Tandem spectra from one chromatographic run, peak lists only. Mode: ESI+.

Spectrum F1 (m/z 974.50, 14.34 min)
 Peak m/z    I(rel)
===================
  120.081       445
  136.077       294
  147.078       239
  248.126       404
  398.196       327
  416.215      1000
  417.219       250
  488.282       190
  510.261       320
  526.233       761
  527.246       306
  528.235       194
  544.278       218
  556.275       228
  645.328       172
  684.333       187
  702.340       509
  815.416       247
  816.397       231
  944.475       279
  956.974       205
  959.571       182
  960.600       174
  962.164       175
  969.666       187
  970.054       175
  970.639       311
  970.890       175
  971.329       232
  971.728       175
  971.929       279
  972.048       379
  972.267       227

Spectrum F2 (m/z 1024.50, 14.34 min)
 Peak m/z    I(rel)
===================
  120.079       246
  136.075       189
  147.076       186
  248.120       270
  288.158       139
  398.199       266
  416.217      1000
  417.220       324
  526.238       156
  645.321       147
  702.334       501
  703.342       183
  740.301       141
 1005.504       158
 1006.480       159
 1006.789       133
 1007.557       168
 1008.172       133
 1012.420       140
 1012.711       149
 1013.498       306
 1016.514       169
 1018.523       137
 1021.556       153
 1022.433       153

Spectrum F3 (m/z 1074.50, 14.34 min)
 Peak m/z    I(rel)
===================
  120.082       185
  147.074       207
  248.125       284
  288.158       209
  398.212       214
  414.296       232
  416.213      1000
  417.214       211
  488.269       508
  526.242       229
  684.345       230
  702.336       560
 1050.778       178
 1051.597       178
 1052.789       279
 1055.463       198
 1057.667       183
 1057.841       183
 1059.007       184
 1064.043       189
 1064.510       256
 1066.589       203
 1069.745       185
 1072.671       199

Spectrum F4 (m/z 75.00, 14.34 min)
 Peak m/z    I(rel)
===================
   53.001       120
   53.037        51
   54.003        26
   55.053        35
   56.047        17
   58.064        27
   58.862        37
   59.048      1000
   60.050        60
   60.082        18
   61.028       225
   65.035        28
   69.042       151
   70.039        39
   70.066        49
   72.084        20

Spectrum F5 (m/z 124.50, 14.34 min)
 Peak m/z    I(rel)
===================
   50.015        41
   55.056       118
   58.028        55
   58.066       368
   59.050       559
   59.073       270
   60.049        59
   65.039       260
   67.054       101
   69.034        49
   70.066        84
   72.082        85
   72.937        40
   73.064       126
   77.041        83
   78.039        52
   79.061        52
   84.960        65
   91.054       158
   93.037        68
  105.068        36
  106.063       139
  107.073        73
  108.079       141
  109.010        62
  112.897        62
  114.091        57
  115.055        50
  116.032        96
  117.099        97
  118.087      1000
  119.090        66
  120.090        96
  121.031       240
  121.092       103
  122.094       195

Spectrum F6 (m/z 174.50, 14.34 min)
 Peak m/z    I(rel)
===================
   57.069       121
   73.065       170
   77.038        97
   79.054       113
   81.073       104
   84.960       102
   88.021        93
   91.057        95
   93.065       245
  102.093       184
  105.071       181
  114.891        89
  114.962       112
  117.067       292
  120.083        97
  121.074       140
  123.118        86
  125.100       167
  128.063       224
  129.070       119
  133.064       115
  135.044       336
  135.121        89
  142.074        85
  142.994       112
  149.025       384
  149.117        94
  150.027        94
  152.065       136
  157.095        96
  158.094       189
  158.156      1000
  159.066        85
  161.099        91
  162.113       252
  163.042       218

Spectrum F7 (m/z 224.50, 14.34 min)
 Peak m/z    I(rel)
===================
   55.056       234
   57.071       177
   59.050       210
   69.070       167
   73.065       215
   77.039       404
   81.071       269
   91.055       186
   93.073       232
   95.087       450
  107.083       225
  117.065       211
  119.083       165
  129.070       247
  131.091       256
  133.101       232
  141.002       272
  149.025      1000
  150.029       177
  159.068       351
  160.067       182
  161.101       205
  165.058       329
  175.148       280
  177.054       178
  177.124       229
  195.094       171
  205.161       691
  207.167       191
  209.155       193
  211.169       323
  214.094       392
  217.107       213
  217.189       165
  219.177       214
  220.181       214

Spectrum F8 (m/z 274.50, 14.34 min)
 Peak m/z    I(rel)
===================
   57.070        42
  119.085        14
  121.026        16
  121.100        12
  129.064        13
  133.094        25
  143.073        13
  149.023      1000
  150.025       101
  161.093        25
  167.104        12
  170.114        16
  177.107        16
  195.145        16
  197.117        13
  199.135        29
  201.046        58
  205.088        79
  206.092        12
  211.146        18
  212.238        13
  221.117        14
  239.152        25
  242.248        48
  247.169        13
  251.183        18
  255.187        33
  256.254        22
  256.301        69
  259.113        21
  261.121        18
  263.169        20
  266.164        14
  269.209        19
  270.283        23
  272.261        21

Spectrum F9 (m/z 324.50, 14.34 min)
 Peak m/z    I(rel)
===================
   85.029        64
   91.055        61
  112.896        69
  133.091        65
  149.094        69
  165.090        66
  197.937        65
  203.110        65
  240.232        63
  256.265       207
  267.190        72
  269.126        69
  283.170       106
  288.136        87
  292.228        54
  294.237        70
  300.326        80
  301.175       113
  307.203        80
  309.116        71
  309.217        59
  310.188        80
  311.198        50
  311.234        56
  312.259       131
  314.341       190
  315.337        91
  317.128        60
  317.218        50
  318.299      1000
  319.193        74
  319.307       177
  320.292       275
  321.257        92
  321.294        54
  322.260        50

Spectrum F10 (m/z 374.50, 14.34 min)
 Peak m/z    I(rel)
===================
  105.068       392
  121.063        95
  129.053        92
  130.085        81
  131.085        79
  133.100       144
  145.104       104
  149.022       319
  157.100        68
  159.117        78
  161.134        67
  169.097        67
  199.149        81
  211.137        70
  213.162        84
  223.147        65
  250.969        67
  259.172        82
  266.997        91
  300.288       141
  320.218        70
  337.254       102
  352.263        99
  355.264      1000
  356.263       434
  357.056        91
  358.269        80
  359.208        68
  362.322       578
  363.324        81
  365.178       181
  366.273        72
  367.168       104
  369.190        81
  370.340       166
  371.342       145

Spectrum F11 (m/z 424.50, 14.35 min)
 Peak m/z    I(rel)
===================
   76.040        42
  105.070        30
  133.101        32
  135.117        31
  145.102        38
  147.119        41
  149.134        35
  158.082        77
  159.118        44
  161.134        46
  175.150        59
  189.164        42
  199.149        30
  201.166        98
  211.148        29
  213.165        40
  215.181        90
  229.163        28
  238.142        34
  239.181        33
  252.161        32
  321.262       174
  322.266        44
  337.255        32
  339.270       310
  340.274        86
  355.266       465
  356.270       150
  373.277       244
  374.279        92
  387.180        46
  391.285        34
  409.167        66
  414.301      1000
  415.307       467
  416.311        74

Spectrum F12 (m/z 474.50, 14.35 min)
 Peak m/z    I(rel)
===================
  147.066        21
  158.082        31
  161.134        22
  175.150        24
  177.127        18
  184.074        23
  189.164        21
  201.164        48
  215.181        32
  221.086        24
  238.144        23
  321.261        83
  322.264        31
  339.270       139
  340.275        56
  341.022        38
  414.302      1000
  415.307       473
  416.311       104
  429.090        40
  430.097        19
  432.314       490
  433.317       220
  434.321        34
  445.126        40
  446.123        18
  450.322       297
  451.328       117
  452.323        24
  454.294        24
  456.335       170
  457.338        45
  465.342        20
  467.350        24
  468.356        19
  472.305       601

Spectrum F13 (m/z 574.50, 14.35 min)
 Peak m/z    I(rel)
===================
  180.104       252
  301.155       223
  303.173       771
  468.256       304
  483.122       368
  510.260       641
  526.234       757
  527.245       267
  548.310       391
  551.288       399
  552.347       168
  553.239       330
  554.346       415
  556.389       288
  557.289       218
  558.256       168
  558.331       169
  559.158       324
  559.285      1000
  560.305       211
  562.317       198
  563.344       205
  565.301       381
  569.190       335
  569.277       206
  570.190       171
  570.326       177
  571.294       349
  572.291       214

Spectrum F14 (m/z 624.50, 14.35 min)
 Peak m/z    I(rel)
===================
  221.084       229
  267.002       217
  281.052       186
  329.130       158
  355.071       738
  356.074       221
  357.071       165
  367.300       244
  385.307       154
  397.307       200
  415.322       174
  421.329       142
  510.261       156
  526.240       305
  527.238       172
  601.199       195
  601.276       246
  602.154       183
  604.303       178
  605.314       148
  607.242       224
  607.372       148
  608.360       197
  609.329       320
  610.183      1000
  611.191       754
  612.176       466
  613.197       342
  613.308       365
  614.416       180
  615.308       389
  615.421       222
  616.318       326
  617.326       203
  617.455       222
  619.487       208

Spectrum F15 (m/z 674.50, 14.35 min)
 Peak m/z    I(rel)
===================
  301.153       163
  341.018       169
  355.074       188
  429.087       402
  430.087       253
  445.197       158
  447.096       163
  467.176       232
  478.303       169
  483.148       377
  483.272       157
  510.265       219
  526.231      1000
  527.235       370
  528.245       279
  651.334       756
  653.304       219
  653.361       375
  654.260       240
  654.340       376
  655.279       575
  656.289       511
  657.250       291
  657.308       198
  658.126       362
  658.367       241
  659.276       277
  659.341       341
  660.127       234
  663.310       420
  665.356       178
  668.193       164
  670.428       179
  671.212       315
  671.319       230
  672.455       172

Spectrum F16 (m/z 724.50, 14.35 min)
 Peak m/z    I(rel)
===================
  184.072       344
  447.259       300
  510.267       335
  511.293       348
  526.230       865
  527.239       382
  658.121       600
  685.188       339
  701.129       292
  701.380       376
  701.542       325
  703.188       442
  703.326       392
  703.379       359
  704.345       361
  704.418       492
  705.338      1000
  706.325       362
  708.289       294
  708.413       575
  709.398       837
  710.372       475
  711.011       294
  712.227       312
  713.275       295
  713.411       524
  715.239       329
  715.315       363
  717.222       529
  718.105       313
  718.203       381
  718.333       414
  719.199       314
  719.302       615
  720.344       395
  721.327       465

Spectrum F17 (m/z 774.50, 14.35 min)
 Peak m/z    I(rel)
===================
  120.078       236
  184.074       413
  373.271       164
  385.346       215
  416.212       168
  472.309       178
  488.268       276
  526.230       489
  561.375       382
  562.379       253
  660.126       211
  752.340       309
  754.442       326
  755.295       176
  755.435       309
  756.328       183
  758.213       277
  758.561       726
  758.921       184
  759.229       302
  759.549       268
  760.217       177
  760.580       261
  761.215       183
  763.418       193
  763.908       177
  764.527       185
  765.375       337
  765.482       302
  766.500       253
  767.318       454
  768.441       245
  770.313       203
  771.496       211
  772.322       168
  772.444      1000

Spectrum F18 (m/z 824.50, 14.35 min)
 Peak m/z    I(rel)
===================
   86.096       270
  120.080       599
  129.103       337
  136.075       324
  159.091       287
  355.266       385
  373.272       458
  416.209       483
  425.140       490
  431.276       946
  488.276       422
  526.234       836
  527.237       447
  528.229       272
  770.398       363
  803.923       299
  804.432       337
  805.441       604
  806.559       288
  808.467       270
  808.902       261
  809.397       554
  811.411       280
  814.149       336
  815.446       449
  816.488       319
  817.580      1000
  818.579       528
  819.577       376

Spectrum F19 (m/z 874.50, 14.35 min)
 Peak m/z    I(rel)
===================
   86.097        50
  120.082       140
  129.103        53
  136.076        87
  159.094        61
  414.301       491
  415.304       116
  416.217       107
  432.313       422
  433.317        94
  447.254       660
  448.256       245
  449.250       100
  450.324       391
  451.324       114
  472.306       405
  473.307       101
  474.310        58
  488.280      1000
  489.282       344
  490.281       122
  526.243        73
  702.345        60
  763.414        48
  851.433        96
  852.519        70
  852.901        51
  853.411        78
  854.440       105
  855.539       406
  856.538       322
  857.544       188
  858.630        64
  860.239        59
  863.989        59

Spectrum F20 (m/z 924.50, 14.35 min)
 Peak m/z    I(rel)
===================
  120.082       113
  136.076        80
  147.077        60
  248.125        68
  398.206        60
  414.305       200
  415.308       109
  416.213       247
  417.221        53
  432.314       179
  433.318        77
  450.320       158
  451.323       117
  472.305       315
  473.311       115
  488.281      1000
  489.280       356
  490.280       145
  526.233       148
  702.337       137
  899.651       112
  900.623       339
  901.647       146
  902.651        52
  906.252        55
  906.638        58
  908.043        87
  909.272        67
  910.114        63
  910.717        68
  917.031        67
  917.647        61
  921.615       311
  922.470        57
  922.630       136
  922.975        66

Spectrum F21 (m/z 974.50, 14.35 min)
 Peak m/z    I(rel)
===================
  120.079       349
  136.075       230
  147.075       219
  248.124       311
  398.209       235
  416.214      1000
  417.209       198
  488.270       206
  510.258       197
  526.235       610
  527.232       192
  684.334       152
  702.345       300
  951.554       159
  953.577       166
  956.606       174
  959.583       184
  965.094       152
  969.873       226
  970.034       148
  970.573       169
  971.276       198
  971.681       230
  972.229       149
  972.523       173

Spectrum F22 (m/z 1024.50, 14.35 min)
 Peak m/z    I(rel)
===================
  120.079       309
  136.073       272
  147.075       219
  248.123       312
  270.143       148
  288.154       169
  398.204       184
  416.214      1000
  417.213       218
  488.270       188
  544.270       163
  645.320       171
  702.340       509
  703.343       169
  740.292       236
  815.427       192
  941.538       160
  998.380       153
 1005.066       174
 1006.557       312
 1009.552       186
 1010.465       166
 1011.786       174
 1013.500       396
 1016.502       186
 1020.480       202
 1021.239       179

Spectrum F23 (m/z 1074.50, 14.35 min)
 Peak m/z    I(rel)
===================
  248.124       220
  288.157       198
  398.197       248
  416.216      1000
  417.218       212
  488.282       169
  526.237       184
  556.274       166
  657.237       221
  684.338       164
  702.342       532
  703.349       244
  740.302       168
  815.428       180
 1046.063       175
 1051.678       211
 1067.561       173
 1068.232       189

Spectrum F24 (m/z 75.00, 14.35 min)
 Peak m/z    I(rel)
===================
   53.005        50
   53.038        47
   53.997        23
   55.054        24
   56.049       103
   57.050        25
   59.050      1000
   60.047       102
   60.082        21
   61.030       208
   67.055        65
   69.045       106
   70.064        53
   72.043        50
   72.083        50

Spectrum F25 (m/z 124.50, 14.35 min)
 Peak m/z    I(rel)
===================
   53.038        67
   55.017        68
   55.053        51
   56.049        77
   57.068       119
   58.065       749
   59.049       305
   59.073       243
   61.036        53
   65.039       213
   68.980        43
   69.071        57
   70.068        57
   72.081       180
   73.064       122
   77.040       156
   80.024        51
   80.049        66
   81.073        51
   84.961        63
   91.052       131
   93.056       153
  107.051        47
  108.082       101
  109.012        96
  109.064        65
  109.102        60
  113.064        48
  114.092        61
  115.054       110
  118.088      1000
  119.090        88
  120.079        63
  121.029       283
  121.077        75
  122.098        88

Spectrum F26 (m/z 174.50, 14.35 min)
 Peak m/z    I(rel)
===================
   55.051       121
   72.044        94
   77.039       128
   81.065       105
   84.959       167
   89.065       116
   91.052       145
   93.070       130
  105.070       114
  107.049       163
  112.895        94
  116.055       112
  117.067       221
  119.085        96
  121.030       109
  121.075       166
  127.052        91
  130.066       107
  131.083       133
  132.081       107
  133.065        88
  133.097        87
  135.043       312
  135.103       210
  146.068       106
  149.024       457
  150.028       157
  158.107       231
  158.154      1000
  159.157       118
  162.110       120
  163.039       149
  163.118       194
  170.093       206
  171.149       207
  172.170       130

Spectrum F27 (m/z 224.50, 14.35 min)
 Peak m/z    I(rel)
===================
   73.064       137
   81.071       129
   93.068       142
   95.086       228
  109.101       141
  111.117       134
  121.065       153
  129.066       154
  141.005       156
  144.074       138
  145.101       173
  149.023       738
  158.028       268
  159.066       403
  161.129       177
  165.057       237
  166.069       136
  173.078       140
  177.055       290
  183.109       143
  188.105       135
  191.142       152
  193.156       228
  203.121       176
  205.159      1000
  206.164       312
  207.127       165
  207.179       171
  209.105       178
  211.120       149
  213.171       137
  214.086       144
  217.107       260
  219.173       327
  220.181       371
  221.186       182

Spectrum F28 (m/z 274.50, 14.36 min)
 Peak m/z    I(rel)
===================
   57.068        30
   89.059        15
  111.111        14
  119.084        14
  121.026        25
  121.099        14
  133.091        16
  149.022      1000
  150.025        99
  161.094        24
  167.107        16
  175.146        17
  178.135        13
  199.130        15
  201.046        46
  205.085        73
  209.112        27
  217.191        15
  221.115        19
  227.130        14
  239.146        17
  241.079        19
  242.244        55
  249.205        21
  250.166        21
  251.166        17
  253.178        19
  255.133        14
  255.166        26
  256.185        22
  256.299        84
  257.142        14
  257.301        13
  266.159        35
  269.205        17
  270.277        27

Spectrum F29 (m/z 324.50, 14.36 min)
 Peak m/z    I(rel)
===================
   91.054        68
   95.086        65
   98.985        61
  112.895       103
  165.093        83
  171.115        70
  199.168        56
  203.097        61
  229.197        57
  256.265       238
  267.120        64
  269.180        59
  283.167        63
  285.189        60
  293.216        92
  300.291        62
  301.140        59
  301.175       130
  303.193        62
  304.143        62
  307.187        75
  307.242        72
  309.177        69
  311.115        63
  312.259        89
  313.224        92
  314.286        57
  314.343       264
  315.134        70
  317.109       183
  318.298      1000
  319.193        59
  319.296       301
  320.292       359
  321.146        70
  321.303       141

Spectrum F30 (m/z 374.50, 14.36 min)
 Peak m/z    I(rel)
===================
  105.070       418
  121.065        84
  129.052        73
  133.099        76
  145.099        68
  147.075        81
  149.023       276
  199.925        61
  245.151        69
  266.997        79
  268.993        68
  273.176        65
  300.290        91
  319.225        91
  321.241        70
  351.299        68
  351.923        68
  353.247        70
  353.921        63
  355.069       167
  355.264      1000
  356.269       268
  357.272       101
  359.184        79
  361.203        86
  362.326       397
  363.196        69
  363.334        89
  366.161        74
  366.277       100
  368.196        59
  369.209       137
  370.337       277
  371.097        82
  371.233        67
  371.336        93

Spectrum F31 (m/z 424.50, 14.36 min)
 Peak m/z    I(rel)
===================
   76.039        24
  105.069        32
  133.101        28
  135.116        24
  147.118        41
  149.133        25
  158.081        59
  159.117        37
  161.133        47
  175.147        46
  177.129        27
  185.129        36
  189.164        35
  199.147        24
  201.165        81
  211.147        32
  213.164        35
  215.179        71
  227.180        25
  238.144        28
  252.159        35
  321.257       142
  322.263        27
  339.269       247
  340.274        70
  355.264       406
  356.267       136
  357.271        25
  373.275       238
  374.277        72
  387.179        52
  391.286        32
  409.161        89
  414.301      1000
  415.304       382
  416.305        68

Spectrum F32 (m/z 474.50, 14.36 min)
 Peak m/z    I(rel)
===================
  158.080        44
  161.130        22
  175.147        34
  184.073        43
  189.164        25
  201.161        48
  211.147        18
  215.181        41
  238.145        26
  252.160        21
  321.258        88
  322.254        32
  339.269       165
  340.274        51
  341.017        49
  369.122        22
  414.300      1000
  415.303       466
  416.305        99
  429.087        30
  432.310       418
  433.315       170
  434.318        34
  445.115        41
  450.322       238
  451.323       104
  452.323        20
  454.288        27
  455.299        20
  456.330       182
  457.186        21
  457.334        66
  458.321        18
  459.173        21
  465.336        25
  472.303       628

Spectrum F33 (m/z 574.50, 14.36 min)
 Peak m/z    I(rel)
===================
  180.102       400
  303.172      1000
  304.176       141
  351.280       129
  378.310       161
  385.305       138
  466.250       136
  468.247       405
  469.257       128
  483.121       164
  510.258       245
  511.265       142
  526.233       543
  536.338       154
  548.320       166
  551.291       194
  552.291       134
  553.258       172
  554.346       148
  555.338       227
  556.333       175
  557.301       186
  558.277       149
  559.144       158
  559.285       639
  560.301       298
  563.360       196
  565.315       158
  568.313       145
  569.179       263
  569.328       230
  570.182       158
  571.305       254

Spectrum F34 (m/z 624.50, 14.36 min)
 Peak m/z    I(rel)
===================
  221.082       213
  223.080       133
  313.153       200
  329.128       255
  341.125       223
  355.072       672
  356.068       221
  357.069       227
  367.299       147
  397.310       146
  526.238       252
  527.250       151
  528.240       218
  583.258       131
  601.269       241
  603.350       143
  605.322       139
  606.290       192
  609.345       321
  610.187      1000
  610.307       172
  611.188       542
  612.181       380
  612.357       171
  613.179       194
  613.287       375
  614.296       267
  615.314       607
  615.425       145
  616.314       281
  616.432       145
  617.304       145
  617.467       131
  619.326       177
  619.486       136
  622.304       159

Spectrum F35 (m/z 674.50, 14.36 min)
 Peak m/z    I(rel)
===================
  301.160       196
  341.019       258
  429.093       357
  445.190       237
  483.161       242
  514.217       183
  526.234      1000
  527.234       297
  528.226       291
  605.404       179
  651.202       219
  651.341       404
  652.306       192
  652.373       268
  653.349       833
  654.031       191
  654.348       268
  655.277       925
  656.312       593
  657.258       663
  658.131       200
  658.265       173
  658.337       172
  660.138       228
  660.257       332
  661.253       166
  661.333       256
  662.139       206
  663.321       257
  666.313       173
  667.244       173
  669.222       230
  671.214       265
  672.223       208

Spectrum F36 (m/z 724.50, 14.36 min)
 Peak m/z    I(rel)
===================
  510.267       247
  526.239      1000
  527.223       356
  567.302       237
  658.138       269
  690.362       235
  692.369       235
  701.213       503
  701.394       451
  702.350       331
  703.336       797
  704.342       344
  705.365       505
  706.332       292
  706.412       558
  707.265       502
  707.354       398
  708.427       480
  709.358       560
  710.373       320
  711.316       361
  711.395       413
  715.340       644
  716.253       281
  717.329       698
  718.208       362
  719.204       416
  719.363       294
  720.473       457
  721.326       512
  721.362       268
  721.482       348
  724.501       241

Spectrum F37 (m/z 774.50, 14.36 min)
 Peak m/z    I(rel)
===================
   86.095       209
  120.080       381
  129.100       243
  159.094       210
  184.073       354
  385.347       247
  416.214       262
  526.231       396
  527.229       242
  561.381       326
  616.306       240
  706.326       218
  724.319       203
  752.016       216
  753.359       264
  754.469       273
  755.390       266
  758.464       265
  758.567      1000
  758.925       240
  759.580       306
  760.232       330
  761.378       209
  762.896       210
  763.410       210
  764.470       316
  769.499       219
  770.431       389
  772.451       813

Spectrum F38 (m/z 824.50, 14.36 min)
 Peak m/z    I(rel)
===================
  120.080       826
  136.075       453
  248.129       394
  355.268       608
  373.275       738
  409.169       275
  416.215       517
  425.140       749
  431.276      1000
  432.289       351
  488.281       518
  526.236       892
  527.245       278
  703.356       349
  707.305       329
  757.401       301
  768.407       284
  783.913       317
  803.426       333
  807.982       354
  809.390       554
  810.406       616
  812.950       333
  816.473       315
  817.458       283
  817.586       912
  818.590       639
  820.534       292
  821.465       305

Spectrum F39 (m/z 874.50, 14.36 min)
 Peak m/z    I(rel)
===================
   86.096        83
  120.081       180
  129.102        73
  136.075       127
  147.076        92
  414.301       528
  415.303       119
  416.215       220
  432.312       453
  433.312        88
  447.253       690
  448.254       178
  450.323       472
  451.331       125
  472.308       354
  473.305       175
  488.278      1000
  489.278       413
  490.277       126
  526.239       148
  684.341        76
  702.338        80
  815.437        80
  852.453        76
  853.406       103
  854.372        98
  855.359        88
  855.540       510
  856.545       291
  857.547       147
  858.564       123
  860.479       103
  861.490       109
  862.314        73
  864.463        79
  867.468       113

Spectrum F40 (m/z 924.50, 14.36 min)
 Peak m/z    I(rel)
===================
  120.080       234
  136.076       187
  147.077       127
  248.124       155
  288.156        88
  398.201       107
  399.192        87
  414.302       158
  415.305       165
  416.214       401
  432.310       145
  433.316       133
  450.320       113
  451.328       104
  472.303       415
  473.309       101
  488.279      1000
  489.280       371
  490.277        92
  526.237       130
  556.270        84
  645.332       102
  702.343       213
  703.346       122
  900.635       373
  901.656       156
  907.196        88
  907.894        80
  907.970        88
  908.241       105
  909.367       114
  918.131       112
  919.735       108
  921.617       299
  922.185        85
  922.634       237

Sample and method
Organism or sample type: Homo sapiens
Instrument: TripleTOF 5600+
Sample: material: serum; method: SWATH positive mode; clinical group: NASH without carcinoma
Study: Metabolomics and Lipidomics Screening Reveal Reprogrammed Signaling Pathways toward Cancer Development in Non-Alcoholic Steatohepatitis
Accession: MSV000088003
